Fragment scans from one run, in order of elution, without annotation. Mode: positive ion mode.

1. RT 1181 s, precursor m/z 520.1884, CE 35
data:
  220.1485: 11
  300.1424: 9
  301.1548: 6
  351.1742: 12
  379.0839: 6
  389.2134: 7
  396.1780: 8
  397.1434: 24
  398.1285: 6
  406.2223: 12
  414.2678: 30
  415.1670: 6
  432.2395: 7
  438.2128: 9
  456.4357: 11
  467.2718: 7
  483.4237: 28
  484.2641: 48
  485.1985: 12
  501.2685: 100
  502.2387: 71
  503.3795: 14

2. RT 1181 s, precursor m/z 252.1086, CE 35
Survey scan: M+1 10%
data:
  135.9437: 100
  206.1242: 7

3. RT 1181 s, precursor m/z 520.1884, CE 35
data:
  220.1930: 8
  229.0873: 5
  300.1611: 9
  301.1273: 5
  351.1820: 8
  369.2506: 6
  386.2792: 6
  396.1437: 9
  397.1992: 32
  398.2894: 5
  406.1400: 13
  414.2184: 29
  415.2832: 7
  438.1465: 5
  456.1956: 10
  466.2393: 5
  483.2473: 16
  484.2443: 55
  485.3395: 14
  501.3133: 100
  502.2917: 79
  503.2598: 14

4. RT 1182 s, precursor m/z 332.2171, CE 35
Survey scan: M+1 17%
data:
  156.0839: 1
  185.1450: 8
  198.9793: 2
  212.9938: 100
  243.0649: 6
  314.1795: 64

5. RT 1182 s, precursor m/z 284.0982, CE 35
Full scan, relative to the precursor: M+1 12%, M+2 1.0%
data:
  151.9414: 89
  152.9357: 100
  170.1652: 1
  238.1570: 1
  275.6991: 2

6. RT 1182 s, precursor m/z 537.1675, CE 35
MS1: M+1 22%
data:
  217.2135: 16
  268.9269: 100
  270.0000: 19
  292.2587: 4
  310.1377: 5
  338.2282: 5
  373.1929: 5
  375.2698: 5
  380.2850: 12
  401.1757: 8
  404.9718: 8
  423.2313: 5
  471.7382: 6
  483.3896: 5
  501.3958: 7
  502.3238: 15
  503.2998: 7
  519.2830: 52
  520.3157: 77
  521.4469: 14
  528.2111: 10
  529.0110: 11

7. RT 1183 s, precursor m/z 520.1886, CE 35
data:
  220.1297: 9
  229.1356: 13
  252.1350: 14
  301.1376: 6
  302.1393: 6
  369.1598: 6
  388.1718: 7
  389.2220: 7
  396.2412: 7
  397.2284: 22
  398.1691: 13
  406.2039: 12
  414.2513: 30
  415.3120: 15
  456.1549: 14
  466.7108: 9
  483.4099: 23
  484.2598: 51
  485.3521: 19
  501.2898: 92
  502.2919: 100
  503.3246: 14

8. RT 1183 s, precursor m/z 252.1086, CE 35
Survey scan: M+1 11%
data:
  135.9513: 100
  206.1525: 6

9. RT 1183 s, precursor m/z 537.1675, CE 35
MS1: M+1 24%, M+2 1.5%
data:
  217.1127: 12
  261.7440: 5
  268.9559: 100
  270.0652: 80
  278.9666: 3
  292.2529: 3
  310.2441: 5
  338.2468: 3
  357.3906: 4
  375.2963: 7
  380.2681: 9
  401.2740: 5
  404.4186: 6
  407.2037: 4
  422.4823: 3
  460.8316: 4
  473.0947: 3
  519.3101: 16
  520.2827: 28
  521.2971: 6
  528.6428: 4
  529.4489: 7

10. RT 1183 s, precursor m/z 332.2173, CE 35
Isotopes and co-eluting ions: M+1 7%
data:
  184.9849: 10
  199.0839: 3
  213.0227: 100
  227.0254: 1
  243.0968: 6
  287.2414: 1
  314.1705: 60
  323.0756: 1

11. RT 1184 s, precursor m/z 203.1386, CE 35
data:
  85.9574: 100
  131.9959: 20
  157.0461: 36
  185.0314: 31

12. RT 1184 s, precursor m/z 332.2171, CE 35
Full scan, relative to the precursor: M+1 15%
data:
  156.1115: 1
  185.0416: 10
  199.0581: 2
  213.0396: 100
  243.1039: 6
  314.2225: 63

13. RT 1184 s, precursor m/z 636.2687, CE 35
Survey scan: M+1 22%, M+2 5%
data:
  244.1318: 10
  245.2471: 8
  270.9146: 3
  288.9538: 5
  324.3226: 9
  325.0145: 100
  341.3293: 6
  342.2823: 4
  342.9716: 10
  358.1790: 5
  359.2509: 4
  471.2429: 3
  479.2292: 3
  486.9050: 57
  504.8378: 11
  530.3204: 3
  533.2451: 3
  600.4156: 3
  601.4278: 3
  617.4498: 24
  618.3475: 26
  619.3002: 8

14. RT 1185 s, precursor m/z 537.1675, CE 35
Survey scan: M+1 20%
data:
  217.1672: 23
  268.9937: 100
  270.0548: 16
  292.2677: 8
  310.0491: 22
  375.3922: 12
  380.2699: 15
  390.2415: 8
  391.2056: 17
  405.1528: 11
  407.2333: 11
  433.3319: 14
  438.3961: 9
  473.2018: 8
  501.2233: 10
  502.2859: 16
  503.3365: 8
  519.3029: 68
  520.3063: 100
  521.4195: 29
  528.7363: 23
  529.6682: 9

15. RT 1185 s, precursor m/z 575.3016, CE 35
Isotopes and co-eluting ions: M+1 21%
data:
  216.8708: 7
  226.9807: 8
  234.1790: 8
  269.1181: 3
  307.0773: 4
  312.2997: 5
  313.1008: 7
  330.2673: 6
  331.2002: 28
  342.1434: 7
  347.6860: 4
  349.1354: 57
  375.2460: 4
  425.1833: 24
  443.2914: 74
  462.1964: 9
  538.7689: 4
  539.4748: 9
  540.3094: 5
  557.3087: 100
  558.3860: 31
  566.6166: 4

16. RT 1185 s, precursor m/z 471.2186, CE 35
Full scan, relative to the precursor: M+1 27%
data:
  204.1580: 16
  209.0220: 22
  225.2201: 22
  226.0491: 40
  228.1307: 15
  229.0847: 31
  243.2091: 55
  256.1071: 20
  267.2026: 27
  269.1750: 24
  271.0859: 15
  316.2835: 37
  323.2676: 23
  338.2704: 28
  339.3939: 24
  356.2309: 25
  421.7889: 16
  435.3341: 23
  436.3989: 18
  453.3992: 100
  454.3732: 78
  462.3541: 40

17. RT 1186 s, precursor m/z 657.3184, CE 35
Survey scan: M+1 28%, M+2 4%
data:
  228.1814: 3
  244.0767: 30
  285.1808: 2
  297.0665: 3
  315.1390: 22
  351.1989: 14
  354.2839: 9
  355.2603: 3
  369.3197: 10
  372.1298: 5
  379.1516: 5
  386.2068: 11
  389.3005: 14
  396.3387: 15
  397.1984: 37
  414.2214: 100
  443.4434: 4
  493.3593: 4
  511.3687: 6
  622.2794: 6
  639.2839: 18
  640.4274: 21

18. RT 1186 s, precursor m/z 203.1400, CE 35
data:
  85.9836: 100
  132.0654: 21
  157.0327: 30
  174.1781: 2
  174.8254: 3
  185.0080: 34

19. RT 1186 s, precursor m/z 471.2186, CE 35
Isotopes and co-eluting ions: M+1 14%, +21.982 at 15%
data:
  225.2088: 56
  226.0653: 35
  229.1512: 27
  243.0808: 94
  251.2643: 16
  267.2864: 57
  268.8329: 43
  299.2476: 28
  301.2174: 28
  315.9084: 38
  338.3306: 23
  356.2851: 34
  357.1362: 14
  358.2143: 18
  414.3594: 16
  421.5157: 14
  422.8477: 17
  427.2979: 26
  436.3191: 27
  453.1922: 90
  454.4101: 100
  462.4795: 24

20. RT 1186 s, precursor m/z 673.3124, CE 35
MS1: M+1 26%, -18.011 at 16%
data:
  227.1620: 2
  234.0589: 1
  314.2745: 2
  341.3324: 1
  389.2397: 3
  390.2019: 1
  412.1272: 1
  423.4498: 3
  425.2188: 1
  440.2056: 11
  442.3541: 9
  460.2498: 100
  509.2766: 7
  510.2885: 7
  527.3653: 16
  574.3790: 1
  585.2685: 1
  638.4297: 1
  639.2526: 1
  655.3463: 19
  656.5661: 3

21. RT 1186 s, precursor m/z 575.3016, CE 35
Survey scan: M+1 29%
data:
  217.0808: 6
  227.0702: 8
  234.1382: 5
  258.1348: 3
  312.0631: 3
  313.1835: 7
  330.0829: 7
  331.1313: 29
  332.1175: 3
  342.1936: 6
  349.0002: 57
  404.1391: 2
  415.3006: 5
  425.1736: 15
  443.1812: 83
  460.3292: 4
  462.2497: 8
  539.2988: 6
  540.3461: 6
  556.5588: 17
  557.3326: 100
  558.3456: 23

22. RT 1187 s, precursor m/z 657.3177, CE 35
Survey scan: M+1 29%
data:
  228.0702: 4
  244.1819: 37
  315.1702: 26
  351.0291: 11
  354.2806: 5
  355.1276: 5
  368.1481: 4
  369.1566: 14
  379.1968: 10
  386.2445: 19
  389.3196: 19
  396.3353: 12
  397.1867: 37
  414.2958: 100
  443.3788: 5
  494.3313: 3
  511.1628: 6
  558.4825: 5
  596.9675: 4
  622.0831: 8
  639.2772: 27
  640.3938: 23

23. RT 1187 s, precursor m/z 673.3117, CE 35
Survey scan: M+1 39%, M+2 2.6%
data:
  227.0869: 2
  234.1794: 1
  296.2371: 1
  314.2686: 4
  389.2949: 4
  390.4146: 1
  423.2447: 3
  440.2046: 11
  442.3634: 8
  460.2612: 100
  470.3791: 1
  492.3130: 1
  509.2113: 6
  510.3349: 7
  527.2193: 16
  585.2014: 1
  637.2702: 2
  638.2772: 2
  654.7484: 4
  655.4018: 12
  656.4142: 5

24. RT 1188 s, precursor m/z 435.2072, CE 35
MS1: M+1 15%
data:
  189.0175: 1
  203.0309: 2
  207.1116: 3
  215.0540: 1
  221.1039: 1
  312.1041: 3
  330.1899: 13
  399.2237: 13
  417.2758: 100

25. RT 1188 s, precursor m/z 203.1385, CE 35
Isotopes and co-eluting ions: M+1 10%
data:
  85.9221: 100
  131.9552: 22
  157.0802: 33
  174.8153: 6
  185.0368: 33

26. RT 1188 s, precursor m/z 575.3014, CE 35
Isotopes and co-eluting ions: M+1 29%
data:
  217.0537: 6
  227.1269: 7
  234.2861: 6
  258.1518: 5
  307.2621: 3
  313.1859: 6
  330.2339: 8
  331.1295: 31
  342.2556: 8
  348.3246: 3
  349.0844: 50
  375.2952: 5
  415.1569: 7
  425.2907: 19
  443.3174: 84
  459.2921: 3
  462.3271: 5
  539.4778: 3
  540.5052: 3
  556.6263: 17
  557.3875: 100
  558.2643: 24

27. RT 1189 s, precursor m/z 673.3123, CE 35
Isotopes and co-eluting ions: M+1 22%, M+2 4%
data:
  227.1615: 2
  234.1319: 2
  314.2010: 4
  341.2445: 1
  389.2874: 4
  422.4155: 1
  423.3232: 3
  440.2080: 10
  442.2594: 9
  460.2855: 100
  492.2120: 1
  509.1940: 6
  510.2454: 7
  526.7593: 2
  527.3962: 15
  574.3384: 1
  585.1876: 1
  637.2502: 1
  638.3452: 2
  654.2467: 1
  655.3359: 15
  656.4690: 5

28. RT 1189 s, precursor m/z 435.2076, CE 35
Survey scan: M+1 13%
data:
  189.0368: 1
  203.0784: 2
  207.1624: 2
  221.1772: 2
  287.2913: 1
  312.1533: 3
  316.1240: 1
  322.1818: 2
  330.0967: 16
  355.1794: 1
  399.2098: 19
  417.1818: 100

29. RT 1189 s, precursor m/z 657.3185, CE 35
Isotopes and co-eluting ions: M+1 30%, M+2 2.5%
data:
  228.1910: 3
  244.1881: 31
  246.2201: 3
  315.2469: 17
  351.0726: 13
  354.3250: 10
  369.1606: 12
  372.3773: 6
  379.1061: 8
  386.2845: 9
  389.3517: 10
  396.2416: 14
  397.2353: 41
  414.2389: 100
  443.4439: 3
  511.2780: 8
  558.3470: 5
  613.4749: 3
  622.3886: 3
  638.5923: 7
  639.4419: 20
  640.3486: 20

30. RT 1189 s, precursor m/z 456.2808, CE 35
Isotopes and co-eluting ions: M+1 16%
data:
  147.0280: 1
  227.1591: 4
  244.0627: 100
  269.1652: 1
  410.2877: 1
  420.4347: 2
  437.3259: 2
  438.3517: 8
  439.4662: 1

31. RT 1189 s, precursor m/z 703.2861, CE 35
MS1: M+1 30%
data:
  244.1322: 6
  417.0900: 11
  435.2311: 100
  462.4091: 6
  485.2858: 13
  487.3656: 24
  519.4713: 6
  527.4468: 7
  557.4215: 8
  566.4050: 18
  574.0729: 9
  584.3947: 26
  588.5214: 12
  616.4548: 41
  617.4539: 10
  649.1924: 45
  666.4962: 10
  667.3077: 20
  668.4842: 13
  684.3839: 42
  685.5074: 84
  686.4847: 24

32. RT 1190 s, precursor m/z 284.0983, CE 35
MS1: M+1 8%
data:
  151.9102: 100

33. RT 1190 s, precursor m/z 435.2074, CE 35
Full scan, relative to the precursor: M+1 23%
data:
  189.0359: 1
  203.0793: 2
  207.1077: 3
  312.2371: 3
  316.1473: 1
  322.1867: 2
  330.1249: 13
  355.2292: 2
  373.2622: 1
  381.3600: 1
  399.2213: 20
  417.2318: 100

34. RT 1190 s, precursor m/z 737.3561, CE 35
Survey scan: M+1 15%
data:
  251.0316: 1
  270.0966: 2
  313.2633: 2
  341.2180: 9
  469.3297: 3
  470.2625: 1
  487.2976: 100
  520.3998: 4
  591.3637: 11
  624.4827: 1
  719.3513: 8
  720.4564: 4

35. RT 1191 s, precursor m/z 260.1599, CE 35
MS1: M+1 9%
data:
  129.0714: 3
  142.0108: 1
  147.0610: 5
  171.0320: 1
  185.1080: 7
  242.1570: 100
  243.0639: 85
  251.0374: 1

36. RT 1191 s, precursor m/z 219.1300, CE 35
data:
  85.9827: 1
  132.0452: 36
  173.0851: 69
  201.0337: 100

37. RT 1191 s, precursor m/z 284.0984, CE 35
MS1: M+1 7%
data:
  151.9222: 100
  274.9364: 1

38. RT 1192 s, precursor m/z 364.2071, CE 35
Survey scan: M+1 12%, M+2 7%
data:
  156.1029: 4
  166.1241: 9
  199.1660: 6
  215.1548: 7
  217.1058: 6
  233.0841: 29
  263.1954: 6
  277.2310: 7
  300.2173: 14
  302.0732: 5
  305.2585: 6
  313.0647: 6
  328.0938: 16
  331.9862: 9
  333.4014: 6
  337.2456: 3
  346.1421: 100
  347.2791: 5
  351.8820: 12
  355.0782: 67
  355.7400: 15
  357.9775: 7

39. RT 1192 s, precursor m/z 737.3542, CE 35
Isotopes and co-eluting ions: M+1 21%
data:
  251.2293: 1
  270.1968: 2
  313.2466: 2
  341.2792: 8
  469.2504: 3
  470.3134: 2
  487.2977: 100
  520.2955: 3
  573.4114: 1
  591.4107: 11
  624.5333: 1
  719.3892: 6
  720.5032: 2

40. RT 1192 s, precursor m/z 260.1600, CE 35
data:
  129.0628: 4
  143.0898: 2
  147.0211: 6
  185.0252: 7
  242.1710: 100
  243.1155: 91
  251.2173: 1

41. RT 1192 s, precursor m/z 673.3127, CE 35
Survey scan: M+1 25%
data:
  227.0426: 2
  234.1552: 2
  314.2087: 3
  423.2902: 2
  424.3955: 1
  440.1716: 9
  441.2846: 4
  442.2393: 6
  443.2182: 3
  460.2847: 100
  461.2752: 37
  509.2327: 6
  510.2557: 9
  511.3468: 3
  527.2430: 17
  528.2510: 7
  575.3350: 1
  638.4547: 2
  639.3738: 2
  655.3287: 15
  656.3193: 14
  657.3775: 3

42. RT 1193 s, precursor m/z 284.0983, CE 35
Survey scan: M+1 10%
data:
  151.9517: 100
  168.9393: 1
  265.9675: 2

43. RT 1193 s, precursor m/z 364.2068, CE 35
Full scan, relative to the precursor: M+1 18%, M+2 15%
data:
  155.9509: 18
  166.0674: 12
  199.0769: 24
  215.1501: 52
  232.9528: 43
  243.9990: 15
  275.2513: 13
  292.1512: 19
  303.1953: 25
  304.2699: 18
  307.3190: 26
  308.1584: 13
  318.3847: 17
  320.2982: 40
  329.1182: 14
  339.8124: 19
  346.0633: 90
  346.7311: 34
  351.7115: 48
  354.7992: 100
  355.4299: 93
  356.3227: 25

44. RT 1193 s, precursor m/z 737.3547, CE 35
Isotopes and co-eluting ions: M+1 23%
data:
  270.1531: 3
  300.3395: 1
  313.2018: 2
  341.1909: 10
  469.2457: 3
  470.3101: 1
  487.3783: 100
  520.3246: 3
  591.4481: 11
  719.4317: 6
  720.4151: 3

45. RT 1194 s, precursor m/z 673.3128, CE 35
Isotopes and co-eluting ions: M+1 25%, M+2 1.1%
data:
  227.0434: 3
  234.0372: 2
  314.1229: 4
  315.1422: 1
  423.3656: 3
  440.1805: 11
  441.2202: 6
  442.3304: 9
  443.2809: 5
  460.2843: 100
  461.2968: 52
  493.3565: 1
  509.2481: 6
  510.3233: 8
  511.4033: 4
  527.2452: 14
  528.2584: 10
  638.4720: 3
  639.3558: 1
  655.4211: 12
  656.3701: 14
  657.3421: 7

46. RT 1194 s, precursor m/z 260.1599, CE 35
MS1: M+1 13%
data:
  129.0865: 1
  147.0509: 4
  185.0838: 7
  242.1562: 100
  243.1759: 83

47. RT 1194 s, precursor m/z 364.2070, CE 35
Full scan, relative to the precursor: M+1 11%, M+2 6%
data:
  147.0182: 7
  153.0632: 7
  166.1175: 10
  197.0233: 8
  199.1122: 10
  213.0937: 7
  215.0344: 42
  232.9909: 100
  244.2470: 19
  263.3057: 20
  265.0967: 7
  300.2710: 22
  307.6827: 8
  333.1444: 20
  339.3336: 9
  341.9754: 10
  346.2978: 79
  347.3845: 12
  352.2791: 9
  354.1788: 11
  355.4398: 90
  357.8436: 10

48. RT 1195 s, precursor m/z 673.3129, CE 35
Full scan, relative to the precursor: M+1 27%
data:
  227.0645: 1
  234.1661: 1
  314.1840: 3
  423.2135: 2
  440.1979: 7
  441.3549: 3
  442.3713: 8
  443.3003: 4
  460.2927: 100
  461.3007: 40
  492.4203: 1
  509.1867: 6
  510.2448: 7
  511.3594: 4
  527.2540: 18
  528.2626: 9
  574.3373: 2
  638.3282: 2
  639.2249: 2
  655.3111: 15
  656.3701: 15
  657.4885: 4

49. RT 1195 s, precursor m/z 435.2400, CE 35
data:
  189.0953: 1
  203.1112: 6
  207.0504: 3
  215.1389: 1
  220.9941: 1
  312.1194: 3
  316.0523: 1
  322.1476: 2
  330.1846: 15
  355.1756: 1
  373.0605: 1
  381.1224: 1
  399.2098: 16
  417.1931: 100
  426.4391: 1

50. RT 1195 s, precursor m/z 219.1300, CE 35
data:
  85.9497: 1
  131.9883: 41
  173.0474: 70
  201.0276: 100

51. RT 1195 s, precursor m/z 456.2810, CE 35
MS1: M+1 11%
data:
  147.0388: 2
  227.1311: 2
  244.1202: 100
  253.1262: 1
  269.1327: 2
  270.3094: 2
  372.3373: 1
  437.1302: 3
  438.2622: 4

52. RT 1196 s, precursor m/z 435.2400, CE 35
data:
  189.0524: 1
  203.0535: 8
  207.0843: 3
  232.9683: 1
  312.0310: 2
  330.1264: 13
  355.3550: 1
  373.0430: 1
  399.2275: 16
  417.1941: 100

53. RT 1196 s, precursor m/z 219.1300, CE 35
data:
  85.9277: 1
  131.9955: 37
  173.0910: 70
  201.0119: 100

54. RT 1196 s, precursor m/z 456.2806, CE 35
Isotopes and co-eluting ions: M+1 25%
data:
  146.9119: 1
  227.0202: 4
  244.1647: 100
  437.4465: 1
  438.2803: 5

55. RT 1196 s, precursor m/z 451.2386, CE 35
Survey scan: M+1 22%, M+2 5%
data:
  175.0685: 37
  204.1815: 10
  246.2468: 9
  269.0494: 11
  277.1484: 12
  326.7986: 15
  327.9023: 13
  337.6516: 17
  364.4344: 11
  377.7427: 10
  387.0677: 24
  394.9101: 19
  398.0663: 14
  409.0899: 9
  415.2303: 23
  416.3218: 32
  428.0298: 25
  432.3639: 100
  433.2323: 57
  434.3581: 54
  439.2645: 19
  441.7625: 52

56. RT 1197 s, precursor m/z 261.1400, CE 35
data:
  86.0104: 10
  129.1224: 2
  130.0703: 4
  147.9427: 100
  185.0130: 1
  215.1054: 5
  225.9226: 3
  242.2450: 18
  243.1296: 55
  244.1645: 13
  252.2881: 2

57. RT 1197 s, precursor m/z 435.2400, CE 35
data:
  189.0965: 1
  203.1117: 8
  207.1437: 2
  215.1080: 2
  233.0887: 2
  312.2677: 2
  316.1443: 1
  322.2188: 1
  330.1700: 13
  355.2982: 1
  373.2626: 1
  399.2938: 19
  417.2245: 100

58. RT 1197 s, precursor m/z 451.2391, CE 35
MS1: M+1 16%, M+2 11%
data:
  175.0966: 9
  213.0345: 16
  219.1786: 15
  249.1785: 14
  270.2089: 9
  277.1157: 8
  319.1240: 12
  322.3461: 9
  330.1296: 17
  338.2428: 24
  377.8708: 13
  382.3968: 11
  414.5007: 15
  415.3984: 28
  416.3339: 27
  419.0157: 9
  432.3054: 85
  433.2971: 100
  434.4768: 45
  439.1690: 14
  441.6529: 82
  442.3673: 36

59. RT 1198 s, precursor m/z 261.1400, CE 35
data:
  86.0253: 11
  128.9953: 1
  130.0596: 5
  146.9333: 2
  148.0022: 100
  186.1224: 1
  215.0501: 5
  226.0690: 4
  242.1492: 17
  243.1061: 60
  244.1961: 14
  251.8691: 3
  254.2629: 2

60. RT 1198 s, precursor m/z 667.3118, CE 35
data:
  306.3574: 32
  325.2446: 17
  414.7793: 26
  435.2194: 100
  463.3177: 39
  463.9871: 17
  471.4003: 24
  492.5118: 27
  510.0845: 18
  518.3748: 26
  520.4036: 44
  521.2411: 57
  538.2977: 32
  539.3911: 37
  548.4503: 17
  576.8344: 14
  623.4592: 26
  631.4037: 20
  645.0468: 23
  648.3791: 54
  649.4724: 70
  650.4901: 16

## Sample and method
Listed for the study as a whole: food metagenome, blank sample
Acquired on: LTQ-FT (Thermo Fisher Scientific)
This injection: food: Natto; organism: food metagenome
Study: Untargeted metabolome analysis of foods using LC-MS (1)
